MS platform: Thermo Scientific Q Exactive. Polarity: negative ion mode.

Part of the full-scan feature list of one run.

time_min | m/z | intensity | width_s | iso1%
11.75 | 173.056 | 1.8e5 | 6 | -
11.75 | 250.981 | 1.4e5 | 29 | -
11.75 | 157.098 | 1.1e5 | 11 | -
11.75 | 116.091 | 1.0e5 | 11 | -
11.75 | 95.980 | 9.2e4 | 29 | -
11.75 | 94.925 | 8.2e4 | 16 | -
11.75 | 188.905 | 6.8e4 | 31 | -
11.75 | 280.077 | 6.6e4 | 11 | -
11.75 | 127.051 | 4.5e4 | 6 | -
11.77 | 225.015 | 2.8e5 | 18 | -
11.77 | 171.066 | 2.0e5 | 11 | -
11.77 | 174.030 | 1.9e5 | 16 | -
11.77 | 210.931 | 1.8e5 | 23 | -
11.77 | 114.056 | 1.1e5 | 18 | -
11.77 | 195.906 | 1.0e5 | 27 | -
11.77 | 166.014 | 9.2e4 | 39 | -
11.77 | 127.076 | 8.6e4 | 13 | -
11.77 | 173.004 | 7.6e4 | 21 | -
11.77 | 139.043 | 6.0e4 | 14 | -
11.77 | 176.027 | 6.0e4 | 17 | -
11.77 | 80.917 | 5.5e4 | 31 | -
11.77 | 196.025 | 4.7e4 | 23 | -
11.77 | 174.954 | 4.2e4 | 14 | -
11.80 | 130.134 | 7.6e4 | 36 | -
11.80 | 116.033 | 7.0e4 | 6 | -
11.80 | 314.053 | 6.0e4 | 20 | -
11.80 | 232.924 | 5.2e4 | 17 | -
11.82 | 154.947 | 2.5e5 | 27 | -
11.82 | 201.049 | 8.2e4 | 20 | -
11.82 | 286.912 | 6.7e4 | 16 | -
11.82 | 252.978 | 6.5e4 | 23 | -
11.82 | 290.037 | 5.2e4 | 17 | -
11.85 | 224.056 | 5.3e4 | 13 | -
11.85 | 173.957 | 4.7e4 | 27 | -
11.87 | 139.999 | 4.8e4 | 10 | -
11.89 | 165.019 | 3.0e5 | 13 | 7
11.89 | 196.994 | 1.6e5 | 30 | -
11.92 | 181.009 | 1.3e5 | 19 | -
11.92 | 313.931 | 9.5e4 | 16 | -
11.92 | 204.970 | 7.5e4 | 16 | -
11.92 | 272.883 | 6.6e4 | 16 | -
11.94 | 99.006 | 2.5e5 | 33 | -
11.94 | 278.000 | 2.5e5 | 31 | -
11.94 | 236.953 | 2.0e5 | 30 | -
11.94 | 256.995 | 5.4e4 | 12 | -
11.97 | 187.097 | 1.6e5 | 10 | -
11.97 | 143.991 | 8.0e4 | 23 | -
11.97 | 320.047 | 7.2e4 | 12 | -
11.97 | 246.981 | 5.8e4 | 24 | -
11.99 | 193.910 | 4.5e4 | 24 | -
12.01 | 348.139 | 3.4e5 | 11 | 10
12.01 | 347.140 | 8.3e4 | 7 | -
12.01 | 141.070 | 7.2e4 | 14 | -
12.01 | 130.134 | 6.7e4 | 58 | -
12.04 | 73.029 | 4.2e5 | 27 | 6
12.04 | 285.001 | 2.3e5 | 9 | -
12.04 | 116.972 | 1.7e5 | 24 | -
12.04 | 312.988 | 1.2e5 | 16 | -
12.04 | 192.958 | 5.9e4 | 22 | -
12.04 | 72.009 | 5.4e4 | 41 | -
12.04 | 265.002 | 4.5e4 | 9 | -
12.06 | 225.054 | 1.2e5 | 6 | -
12.06 | 145.030 | 1.1e5 | 11 | -
12.09 | 74.999 | 3.4e5 | 4 | -
12.09 | 77.015 | 1.3e5 | 53 | -
12.09 | 475.133 | 9.8e4 | 11 | -
12.09 | 207.058 | 8.2e4 | 10 | -
12.09 | 534.222 | 5.7e4 | 8 | -
12.09 | 267.000 | 5.0e4 | 21 | -
12.09 | 331.097 | 4.7e4 | 11 | -
12.09 | 251.048 | 4.6e4 | 7 | -
12.09 | 181.009 | 4.6e4 | 8 | -
12.11 | 470.227 | 3.1e5 | 15 | -
12.11 | 158.939 | 1.7e5 | 13 | -
12.11 | 299.006 | 1.5e5 | 14 | -
12.11 | 117.019 | 1.1e5 | 36 | -
12.11 | 242.052 | 8.5e4 | 32 | -
12.11 | 407.136 | 7.6e4 | 15 | -
12.11 | 283.141 | 7.5e4 | 11 | -
12.11 | 136.863 | 4.7e4 | 8 | -
12.11 | 120.987 | 4.1e4 | 51 | -
12.13 | 94.038 | 2.0e5 | 6 | -
12.13 | 160.089 | 1.3e5 | 18 | -
12.13 | 199.055 | 1.1e5 | 15 | -
12.13 | 224.056 | 6.0e4 | 8 | -
12.13 | 130.135 | 5.2e4 | 13 | -
12.13 | 249.072 | 4.7e4 | 11 | -
12.13 | 196.025 | 4.4e4 | 10 | -
12.13 | 158.033 | 4.2e4 | 14 | -
12.16 | 76.039 | 3.1e5 | 7 | -
12.16 | 222.943 | 2.1e5 | 20 | -
12.16 | 249.068 | 9.0e4 | 11 | -
12.16 | 212.835 | 7.5e4 | 15 | -
12.16 | 326.097 | 6.2e4 | 10 | -
12.16 | 130.040 | 5.4e4 | 32 | -
12.16 | 219.945 | 4.9e4 | 29 | -
12.18 | 259.076 | 4.3e5 | 32 | -
12.18 | 225.054 | 2.8e5 | 19 | -
12.18 | 334.127 | 2.6e5 | 22 | -
12.18 | 110.045 | 2.3e5 | 7 | -
12.18 | 248.197 | 1.7e5 | 13 | -
12.18 | 393.141 | 1.5e5 | 15 | -
12.18 | 343.065 | 1.3e5 | 31 | -
12.18 | 382.145 | 1.2e5 | 17 | -
12.18 | 330.114 | 7.8e4 | 11 | -
12.18 | 484.243 | 7.0e4 | 10 | -
12.18 | 246.065 | 6.2e4 | 15 | -
12.18 | 261.083 | 5.9e4 | 13 | -
12.18 | 425.068 | 5.7e4 | 15 | -
12.18 | 273.103 | 5.6e4 | 29 | -
12.20 | 143.023 | 4.1e5 | 22 | -
12.20 | 215.033 | 2.8e5 | 28 | -
12.20 | 277.087 | 1.5e5 | 11 | -
12.20 | 350.155 | 1.3e5 | 14 | -
12.20 | 205.051 | 1.2e5 | 17 | -
12.20 | 174.037 | 1.0e5 | 34 | -
12.20 | 301.152 | 9.9e4 | 15 | -
12.20 | 402.107 | 9.4e4 | 18 | -
12.20 | 214.833 | 7.7e4 | 13 | -
12.20 | 270.092 | 7.3e4 | 8 | -
12.20 | 232.013 | 5.9e4 | 11 | -
12.20 | 543.192 | 5.8e4 | 13 | -
12.23 | 219.009 | 2.7e5 | 19 | -
12.23 | 248.196 | 2.0e5 | 28 | -
12.23 | 156.027 | 1.9e5 | 39 | -
12.23 | 371.389 | 1.9e5 | 7 | -
12.23 | 401.115 | 1.9e5 | 26 | -
12.23 | 113.024 | 1.8e5 | 24 | -
12.23 | 90.028 | 9.7e4 | 19 | -
12.23 | 73.996 | 9.7e4 | 7 | -
12.23 | 353.149 | 8.9e4 | 8 | -
12.23 | 142.051 | 8.2e4 | 28 | -
12.23 | 251.097 | 7.4e4 | 10 | -
12.23 | 185.028 | 6.0e4 | 6 | -
12.23 | 119.045 | 5.1e4 | 21 | -
12.23 | 185.122 | 4.1e4 | 17 | -
12.25 | 123.092 | 3.4e5 | 10 | -
12.25 | 369.153 | 3.3e5 | 17 | -
12.25 | 123.005 | 3.0e5 | 13 | -
12.25 | 167.135 | 2.9e5 | 11 | -
12.25 | 166.997 | 2.7e5 | 13 | -
12.25 | 183.994 | 2.2e5 | 6 | -
12.25 | 217.029 | 1.2e5 | 25 | -
12.25 | 136.024 | 1.2e5 | 21 | -
12.25 | 222.059 | 1.1e5 | 28 | -
12.25 | 258.073 | 8.7e4 | 7 | -
12.25 | 107.053 | 8.6e4 | 12 | -
12.25 | 91.003 | 7.8e4 | 18 | -
12.25 | 267.066 | 6.7e4 | 8 | -
12.25 | 200.087 | 6.6e4 | 11 | -
12.25 | 301.123 | 6.6e4 | 11 | -
12.27 | 118.000 | 4.6e5 | 13 | -
12.27 | 153.059 | 4.3e5 | 21 | -
12.27 | 77.015 | 3.1e5 | 45 | -
12.27 | 119.035 | 2.6e5 | 26 | -
12.27 | 219.046 | 2.0e5 | 28 | -
12.27 | 180.059 | 1.1e5 | 8 | -
12.27 | 275.108 | 1.1e5 | 19 | -
12.27 | 138.056 | 8.5e4 | 15 | -
12.29 | 243.090 | 3.6e5 | 17 | -
12.29 | 91.058 | 3.4e5 | 18 | -
12.29 | 104.062 | 3.4e5 | 19 | -
12.29 | 186.077 | 3.2e5 | 21 | -
12.29 | 148.996 | 2.4e5 | 17 | -
12.29 | 88.039 | 2.3e5 | 17 | -
12.29 | 156.066 | 1.2e5 | 21 | -
12.29 | 214.072 | 1.1e5 | 12 | -
12.29 | 93.038 | 1.0e5 | 10 | -
12.29 | 303.158 | 9.6e4 | 11 | -
12.29 | 131.034 | 9.6e4 | 4 | -
12.29 | 122.025 | 9.1e4 | 19 | -
12.29 | 402.161 | 8.9e4 | 8 | -
12.29 | 124.052 | 8.5e4 | 7 | -
12.29 | 147.048 | 8.4e4 | 10 | -
12.29 | 154.001 | 7.8e4 | 18 | -
12.29 | 138.067 | 6.1e4 | 14 | -
12.32 | 123.004 | 4.3e5 | 15 | -
12.32 | 166.996 | 3.5e5 | 15 | -
12.32 | 371.386 | 2.2e5 | 14 | -
12.32 | 183.992 | 2.1e5 | 7 | -
12.32 | 223.155 | 1.9e5 | 18 | -
12.32 | 232.076 | 1.9e5 | 18 | -
12.32 | 370.929 | 1.8e5 | 7 | -
12.32 | 99.027 | 1.7e5 | 19 | -
12.32 | 161.045 | 1.7e5 | 18 | -
12.32 | 261.092 | 1.6e5 | 17 | -
12.32 | 365.146 | 1.5e5 | 24 | -
12.32 | 247.946 | 1.3e5 | 11 | -
12.32 | 136.102 | 9.9e4 | 12 | -
12.32 | 116.034 | 9.1e4 | 12 | -
12.32 | 379.379 | 8.6e4 | 4 | -
12.32 | 308.128 | 8.6e4 | 14 | -
12.32 | 230.078 | 8.3e4 | 17 | -
12.32 | 121.014 | 7.6e4 | 17 | -
12.32 | 89.991 | 7.6e4 | 8 | -
12.34 | 316.170 | 2.7e5 | 24 | -
12.34 | 130.041 | 1.9e5 | 15 | -
12.34 | 86.024 | 9.4e4 | 7 | -
12.34 | 90.046 | 8.2e4 | 12 | -
12.34 | 274.087 | 4.4e4 | 14 | -
12.36 | 117.033 | 4.6e5 | 19 | -
12.36 | 120.057 | 4.5e5 | 19 | -
12.36 | 309.132 | 4.3e5 | 19 | -
12.36 | 125.052 | 3.0e5 | 18 | -
12.36 | 281.107 | 2.4e5 | 25 | -
12.36 | 278.117 | 2.0e5 | 17 | -
12.36 | 165.059 | 1.5e5 | 15 | -
12.36 | 372.160 | 1.4e5 | 10 | -
12.36 | 159.077 | 1.3e5 | 21 | -
12.36 | 201.071 | 1.2e5 | 26 | -
12.36 | 563.229 | 1.0e5 | 18 | -
12.36 | 116.034 | 7.4e4 | 20 | -
12.39 | 239.077 | 4.0e5 | 21 | -
12.39 | 118.082 | 3.8e5 | 11 | -
12.39 | 120.045 | 2.6e5 | 22 | -
12.39 | 105.072 | 2.5e5 | 24 | -
12.39 | 86.051 | 2.5e5 | 18 | -
12.39 | 564.233 | 2.4e5 | 21 | -
12.39 | 121.032 | 2.3e5 | 18 | -
12.39 | 365.139 | 2.0e5 | 19 | -
12.39 | 327.088 | 1.7e5 | 25 | -
12.39 | 229.066 | 1.5e5 | 26 | -
12.39 | 430.177 | 1.4e5 | 17 | -
12.39 | 307.113 | 1.2e5 | 18 | -
12.39 | 144.030 | 1.1e5 | 18 | -
12.39 | 182.066 | 9.8e4 | 11 | -
12.39 | 134.036 | 9.7e4 | 37 | -
12.39 | 143.035 | 9.4e4 | 21 | -
12.39 | 343.074 | 7.7e4 | 17 | -
12.39 | 223.138 | 7.6e4 | 27 | -
12.39 | 154.001 | 7.6e4 | 8 | -
12.41 | 267.079 | 3.5e5 | 36 | -
12.41 | 479.259 | 3.5e5 | 28 | 18
12.41 | 105.003 | 3.3e5 | 15 | -
12.41 | 183.993 | 2.4e5 | 8 | -
12.41 | 370.932 | 2.0e5 | 18 | -
12.41 | 317.117 | 2.0e5 | 8 | -
12.41 | 71.013 | 1.8e5 | 22 | -
12.41 | 222.944 | 1.8e5 | 28 | -
12.41 | 76.028 | 1.8e5 | 17 | -
12.41 | 377.138 | 1.7e5 | 29 | -
12.41 | 453.162 | 1.4e5 | 26 | -
12.41 | 129.092 | 1.3e5 | 52 | -
12.41 | 372.165 | 1.2e5 | 6 | -
12.41 | 152.055 | 1.2e5 | 24 | -
12.41 | 378.909 | 1.2e5 | 21 | -
12.41 | 136.001 | 1.1e5 | 18 | -
12.41 | 168.066 | 9.4e4 | 8 | -
12.41 | 243.972 | 9.0e4 | 10 | -
12.41 | 116.032 | 8.8e4 | 8 | -
12.41 | 116.025 | 8.6e4 | 19 | -
12.41 | 127.076 | 7.7e4 | 17 | -
12.41 | 88.004 | 7.6e4 | 33 | -
12.41 | 279.058 | 6.2e4 | 14 | -
12.41 | 89.016 | 5.8e4 | 8 | -
12.43 | 413.115 | 1.8e5 | 24 | -
12.43 | 243.082 | 1.8e5 | 24 | -
12.43 | 211.072 | 1.5e5 | 24 | -
12.43 | 228.082 | 1.4e5 | 22 | -
12.43 | 373.125 | 1.3e5 | 13 | -
12.43 | 287.090 | 9.8e4 | 24 | -
12.43 | 166.026 | 6.8e4 | 14 | -
12.43 | 106.013 | 4.6e4 | 14 | -
12.46 | 212.068 | 3.7e5 | 24 | -
12.46 | 225.054 | 1.8e5 | 8 | -
12.46 | 564.224 | 1.6e5 | 13 | -
12.46 | 181.054 | 9.6e4 | 17 | -
12.46 | 395.105 | 7.0e4 | 10 | -
12.46 | 185.118 | 5.5e4 | 18 | -
12.46 | 183.102 | 5.4e4 | 7 | -
12.46 | 345.161 | 5.0e4 | 17 | -
12.46 | 224.056 | 5.0e4 | 13 | -
12.46 | 106.022 | 4.8e4 | 10 | -
12.46 | 211.064 | 4.1e4 | 7 | -
12.48 | 72.993 | 4.1e5 | 17 | -
12.48 | 74.003 | 3.3e5 | 4 | -
12.48 | 143.023 | 3.1e5 | 21 | -
12.48 | 183.060 | 2.7e5 | 28 | -
12.48 | 152.046 | 1.8e5 | 27 | -
12.48 | 379.382 | 1.1e5 | 14 | -
12.48 | 171.102 | 1.0e5 | 145 | -
12.48 | 74.015 | 8.5e4 | 32 | -
12.48 | 214.833 | 6.7e4 | 8 | -
12.48 | 222.054 | 6.7e4 | 7 | -
12.48 | 331.181 | 5.9e4 | 24 | -
12.48 | 120.987 | 5.6e4 | 21 | -
12.48 | 109.041 | 5.4e4 | 156 | -
12.48 | 400.155 | 4.9e4 | 11 | -
12.48 | 196.025 | 4.4e4 | 6 | -
12.48 | 146.082 | 4.2e4 | 23 | -
12.48 | 326.097 | 4.1e4 | 15 | -
12.50 | 220.949 | 2.9e5 | 6 | -
12.50 | 135.045 | 2.3e5 | 152 | -
12.50 | 105.004 | 1.1e5 | 6 | -
12.50 | 248.197 | 1.1e5 | 20 | -
12.50 | 247.948 | 1.0e5 | 20 | -
12.50 | 137.027 | 9.8e4 | 21 | -
12.50 | 222.945 | 9.3e4 | 6 | -
12.50 | 168.041 | 9.3e4 | 20 | -
12.50 | 86.025 | 7.6e4 | 58 | -
12.50 | 378.913 | 7.4e4 | 6 | -
12.50 | 475.133 | 7.1e4 | 13 | -
12.50 | 114.056 | 6.7e4 | 17 | -
12.50 | 152.035 | 5.1e4 | 94 | -
12.50 | 210.999 | 4.3e4 | 35 | -
12.50 | 376.142 | 4.2e4 | 14 | -
12.53 | 165.019 | 4.0e5 | 8 | -
12.53 | 221.156 | 2.9e5 | 13 | -
12.53 | 262.123 | 1.1e5 | 11 | -
12.53 | 322.144 | 1.0e5 | 10 | -
12.53 | 108.029 | 8.1e4 | 20 | -
12.53 | 305.023 | 7.3e4 | 13 | -
12.53 | 116.034 | 6.9e4 | 19 | -
12.53 | 165.050 | 6.8e4 | 27 | -
12.53 | 226.083 | 5.1e4 | 26 | -
12.53 | 158.033 | 4.8e4 | 18 | -
12.53 | 159.085 | 4.7e4 | 126 | -
12.55 | 227.087 | 4.2e5 | 50 | -
12.55 | 244.113 | 3.7e5 | 23 | -
12.55 | 197.039 | 1.8e5 | 20 | -
12.55 | 207.058 | 9.0e4 | 16 | -
12.55 | 331.097 | 5.7e4 | 6 | -
12.57 | 289.050 | 1.3e5 | 13 | -
12.57 | 298.099 | 9.8e4 | 10 | -
12.57 | 134.866 | 7.3e4 | 26 | -
12.60 | 221.158 | 1.5e5 | 10 | -
12.60 | 137.024 | 6.9e4 | 141 | -
12.60 | 346.116 | 5.9e4 | 10 | -
12.60 | 392.140 | 5.8e4 | 13 | -
12.60 | 377.130 | 5.4e4 | 14 | -
12.62 | 135.971 | 1.9e5 | 82 | -
12.62 | 116.972 | 1.6e5 | 50 | -
12.65 | 245.043 | 1.9e5 | 9 | -
12.65 | 285.001 | 1.3e5 | 16 | -
12.65 | 112.985 | 1.2e5 | 139 | -
12.65 | 236.045 | 6.5e4 | 19 | -
12.65 | 118.969 | 5.1e4 | 48 | -
12.67 | 173.082 | 6.0e4 | 13 | -
12.69 | 234.048 | 2.1e5 | 20 | -
12.69 | 219.037 | 1.0e5 | 20 | -
12.69 | 102.056 | 9.7e4 | 23 | -
12.69 | 192.958 | 5.5e4 | 55 | -
12.69 | 368.096 | 4.9e4 | 15 | -
12.69 | 326.049 | 4.1e4 | 22 | -
12.74 | 261.067 | 3.1e5 | 20 | -
12.74 | 141.070 | 7.4e4 | 24 | -
12.77 | 246.056 | 1.1e5 | 20 | -
12.79 | 233.053 | 5.2e4 | 20 | -
12.82 | 119.947 | 8.1e4 | 41 | -
12.89 | 204.970 | 1.1e5 | 34 | -
12.91 | 141.071 | 7.6e4 | 16 | -
12.91 | 240.964 | 4.1e4 | 34 | -
13.01 | 359.125 | 2.9e5 | 13 | 20
13.01 | 381.107 | 4.5e4 | 10 | -
13.04 | 197.054 | 1.3e5 | 7 | -
13.04 | 97.041 | 9.7e4 | 9 | -
13.04 | 200.029 | 8.3e4 | 7 | -
13.04 | 140.964 | 8.3e4 | 32 | -
13.04 | 301.135 | 6.8e4 | 9 | -
13.11 | 99.006 | 3.1e5 | 83 | -
13.14 | 357.109 | 1.5e5 | 9 | 18
13.14 | 181.009 | 1.4e5 | 37 | -
13.14 | 80.917 | 4.9e4 | 60 | -
13.14 | 159.066 | 4.6e4 | 54 | -
13.16 | 116.035 | 4.4e4 | 34 | -
13.21 | 115.004 | 2.1e5 | 7 | -
13.21 | 141.070 | 9.5e4 | 16 | -
13.21 | 173.957 | 5.3e4 | 31 | -
13.21 | 101.981 | 4.1e4 | 35 | -
13.23 | 154.947 | 2.6e5 | 74 | -
13.23 | 256.995 | 2.0e5 | 22 | -
13.23 | 299.006 | 1.9e5 | 22 | 11
13.23 | 143.991 | 1.8e5 | 34 | -
13.23 | 223.020 | 1.6e5 | 51 | 9
13.23 | 283.028 | 1.1e5 | 21 | -
13.23 | 246.981 | 1.1e5 | 35 | -
13.23 | 381.009 | 9.2e4 | 15 | -
13.23 | 338.998 | 7.1e4 | 16 | -
13.23 | 322.967 | 5.4e4 | 27 | -
13.23 | 365.031 | 4.7e4 | 15 | -
13.26 | 132.982 | 2.8e5 | 74 | -
13.26 | 203.023 | 2.3e5 | 44 | -
13.26 | 313.931 | 1.3e5 | 62 | -
13.26 | 90.971 | 1.3e5 | 35 | -
13.26 | 232.979 | 1.1e5 | 74 | -
13.26 | 236.992 | 4.7e4 | 41 | -
13.28 | 140.963 | 9.1e4 | 41 | -
13.28 | 173.957 | 6.3e4 | 6 | -
13.28 | 127.001 | 4.3e4 | 87 | -
13.33 | 118.091 | 2.4e5 | 6 | -
13.33 | 77.015 | 2.1e5 | 29 | -
13.33 | 222.036 | 1.0e5 | 27 | -
13.33 | 358.043 | 8.7e4 | 24 | -
13.33 | 234.976 | 7.2e4 | 85 | -
13.33 | 298.022 | 6.8e4 | 26 | -
13.33 | 342.065 | 4.8e4 | 23 | -
13.36 | 145.050 | 3.0e5 | 10 | -
13.36 | 202.026 | 2.1e5 | 71 | -
13.36 | 88.040 | 2.1e5 | 9 | -
13.36 | 174.008 | 1.3e5 | 26 | -
